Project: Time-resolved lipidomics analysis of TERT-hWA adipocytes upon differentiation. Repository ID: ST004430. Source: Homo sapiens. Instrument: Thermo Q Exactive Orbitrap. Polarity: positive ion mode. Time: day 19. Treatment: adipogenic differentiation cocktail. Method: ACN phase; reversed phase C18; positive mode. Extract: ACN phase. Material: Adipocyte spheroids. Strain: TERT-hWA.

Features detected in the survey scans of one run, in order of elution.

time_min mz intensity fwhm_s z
1.35 370.2591 1.1e5 19 -
1.35 609.3802 9.2e4 11 -
1.35 350.2693 8.1e4 46 -
1.35 344.1051 7.8e4 19 -
1.35 328.2484 6.4e4 35 -
1.35 330.2642 6.0e4 46 -
1.35 278.8937 6.0e4 199 -
1.35 305.2110 6.0e4 30 -
1.35 283.2266 4.6e4 57 -
1.35 266.2118 3.4e4 19 -
1.40 502.3384 1.8e5 8 -
1.40 521.3281 1.3e5 11 -
1.40 343.1322 8.9e4 11 -
1.40 368.2800 7.6e4 19 -
1.40 356.2434 7.1e4 32 -
1.40 376.3064 6.1e4 11 -
1.40 280.2487 5.0e4 24 -
1.40 358.2955 4.7e4 62 -
1.40 345.2403 4.2e4 46 -
1.44 332.2800 1.8e5 14 -
1.44 499.3150 1.2e5 8 -
1.44 337.2358 8.3e4 43 -
1.44 253.1625 7.2e4 8 -
1.44 316.2850 6.8e4 32 -
1.44 332.2589 6.1e4 14 -
1.44 348.8255 6.0e4 137 -
1.44 422.7699 3.2e4 67 -
1.44 271.2058 3.1e4 35 -
1.44 398.2908 2.9e4 16 -
1.44 476.7697 2.4e4 22 -
1.44 420.8119 2.3e4 97 -
1.49 466.2937 1.1e5 13 -
1.49 287.2008 9.4e4 27 -
1.49 293.2096 8.2e4 16 -
1.49 477.3018 7.8e4 11 -
1.49 310.2376 4.5e4 48 -
1.49 350.8224 4.5e4 258 -
1.49 346.2958 3.2e4 22 -
1.49 366.3008 3.1e4 51 -
1.49 366.8073 2.7e4 99 -
1.53 360.1810 1.9e5 11 -
1.53 365.1365 1.8e5 11 -
1.53 277.1801 1.1e5 11 -
1.53 364.2849 4.8e4 19 -
1.53 291.1954 4.8e4 16 -
1.53 271.1156 4.1e4 19 -
1.53 336.2536 3.2e4 24 -
1.53 418.8101 3.1e4 236 -
1.53 309.2421 2.3e4 13 -
1.53 390.3220 2.3e4 19 -
1.53 474.7727 2.0e4 16 -
1.58 307.1885 1.3e5 13 -
1.58 384.2752 1.2e5 14 -
1.58 339.2170 1.0e5 11 -
1.58 382.2593 8.1e4 13 -
1.58 286.2744 3.7e4 234 -
1.58 255.1783 2.4e4 16 -
1.58 404.8396 2.1e4 35 -
1.62 265.2166 9.5e4 13 -
1.62 310.2745 5.5e4 8 -
1.62 258.2432 1.8e4 19 -
1.67 369.3477 1.3e5 8 -
1.67 415.1064 1.1e5 13 -
1.67 294.2430 1.0e5 11 -
1.67 251.2008 1.0e5 13 -
1.67 380.2234 7.4e4 13 -
1.67 261.2217 5.9e4 11 -
1.67 398.1745 5.8e4 11 -
1.67 499.0796 5.7e4 13 -
1.67 296.2587 4.5e4 27 -
1.67 473.0652 3.5e4 11 -
1.67 267.2320 2.5e4 64 -
1.67 300.8224 2.3e4 56 -
1.71 372.2748 1.1e5 11 -
1.71 425.1354 1.1e5 13 -
1.71 477.0971 8.7e4 13 -
1.71 288.2537 8.5e4 13 -
1.71 412.3064 5.7e4 13 -
1.71 493.1229 5.6e4 13 -
1.71 483.0939 4.9e4 11 -
1.71 396.3117 2.8e4 11 -
1.71 388.2549 2.7e4 67 -
1.71 290.2331 2.7e4 19 -
1.71 273.8614 2.1e4 59 -
1.76 529.3832 8.9e4 8 -
1.76 314.3057 4.8e4 24 -
1.76 416.3377 2.1e4 16 -
1.76 368.8227 2.0e4 22 -
1.80 485.3568 1.7e5 11 2
1.80 489.3598 1.3e5 13 -
1.80 507.3700 1.2e5 11 -
1.80 416.2682 8.8e4 8 -
1.80 368.3164 5.2e4 41 -
1.80 334.2743 4.0e4 48 -
1.80 404.8205 3.9e4 172 -
1.80 370.3320 2.4e4 16 -
1.85 460.2946 1.4e5 11 -
1.85 548.3471 1.3e5 8 -
1.85 368.2928 1.2e5 11 -
1.85 262.8883 1.1e5 215 -
1.85 324.2535 9.9e4 19 -
1.85 340.2618 9.0e4 8 -
1.85 289.2165 7.4e4 46 -
1.85 572.4379 6.4e4 11 -
1.85 364.8107 5.5e4 284 -
1.85 273.2227 3.7e4 59 -
1.85 285.1312 2.3e4 11 -
1.89 864.6262 9.9e4 8 -
1.89 352.2484 9.3e4 11 -
1.89 399.1787 8.9e4 13 -
1.89 528.4116 8.2e4 11 -
1.89 265.1439 7.6e4 11 -
1.89 310.2016 7.6e4 11 -
1.89 294.8661 6.7e4 204 -
1.89 366.2644 5.5e4 19 -
1.89 346.8805 4.9e4 207 -
1.89 338.2328 3.8e4 13 -
1.89 339.2527 2.7e4 35 -
1.89 352.8247 2.2e4 40 -
1.89 416.3740 2.0e4 40 -
1.89 616.8166 2.0e4 29 -
1.94 820.6005 1.9e5 11 -
1.94 371.3272 1.8e5 8 -
1.94 288.9223 1.2e5 284 -
1.94 484.3853 8.5e4 14 -
1.94 281.1732 8.0e4 13 -
1.94 702.5007 5.4e4 11 -
1.94 414.8686 4.8e4 218 -
1.94 276.2174 3.8e4 48 -
1.94 424.3066 3.6e4 16 -
1.94 392.2654 2.8e4 22 -
1.94 382.8375 2.7e4 104 -
1.94 504.7847 2.4e4 72 -
1.94 280.8906 2.4e4 51 -
1.94 375.0670 2.2e4 46 -
1.94 284.8498 2.2e4 32 -
1.94 682.8068 1.9e4 16 -
1.94 432.8385 1.7e4 30 -
1.98 444.3328 1.8e5 8 -
1.98 318.2431 1.6e5 14 -
1.98 440.3590 1.1e5 14 -
1.98 320.2587 1.0e5 13 -
1.98 658.4746 8.8e4 13 -
1.98 322.2732 3.0e4 16 -
1.98 602.4298 2.3e4 27 -
1.98 258.1705 2.3e4 43 -
2.03 614.4483 1.2e5 11 -
2.03 400.3065 9.9e4 11 -
2.03 372.3112 4.3e4 48 -
2.03 294.8787 3.5e4 158 -
2.03 252.1812 2.1e4 19 -
2.07 426.3221 1.8e5 11 -
2.07 570.4224 1.6e5 11 -
2.07 275.2374 1.4e5 8 -
2.07 398.2908 1.2e5 11 -
2.07 338.3057 1.1e5 8 -
2.07 396.3326 9.9e4 13 -
2.07 331.2263 7.2e4 13 -
2.07 271.2271 3.4e4 92 -
2.07 336.2385 1.9e4 46 -
2.12 352.3062 1.2e5 16 -
2.12 439.1508 8.8e4 16 -
2.12 766.5321 8.6e4 11 -
2.12 415.1866 6.8e4 439 -
2.12 491.1128 6.4e4 16 -
2.12 429.1221 5.5e4 16 -
2.12 513.0951 4.6e4 11 -
2.12 335.2792 3.9e4 13 -
2.12 394.2392 3.8e4 13 -
2.12 394.2592 2.9e4 62 -
2.12 317.2097 2.7e4 19 -
2.16 722.5059 1.8e5 11 1
2.16 305.2689 1.4e5 16 -
2.16 507.1385 5.6e4 16 -
2.16 340.2848 4.2e4 29 -
2.16 575.1260 3.4e4 13 -
2.16 536.3905 3.4e4 35 -
2.16 291.2319 2.5e4 54 -
2.16 351.2506 2.1e4 29 -
2.16 261.2215 1.9e4 21 -
2.20 390.2854 1.3e5 16 -
2.20 401.2327 1.1e5 8 -
2.20 418.2591 1.1e5 8 -
2.20 367.2096 7.8e4 21 -
2.20 362.2540 7.4e4 11 -
2.20 498.8275 4.5e4 204 -
2.20 630.4803 3.5e4 11 -
2.20 436.7977 2.4e4 88 -
2.20 457.2781 2.1e4 62 -
2.25 329.2111 1.8e5 11 -
2.25 389.1122 1.6e5 8 -
2.25 368.2799 7.4e4 13 -
2.25 568.3410 6.7e4 11 -
2.25 253.2162 5.6e4 24 -
2.25 340.2485 5.4e4 16 -
2.25 514.3774 5.2e4 37 -
2.25 391.1078 4.2e4 11 -
2.25 298.2744 3.8e4 27 -
2.25 494.2949 3.2e4 11 -
2.25 374.3270 3.1e4 67 -
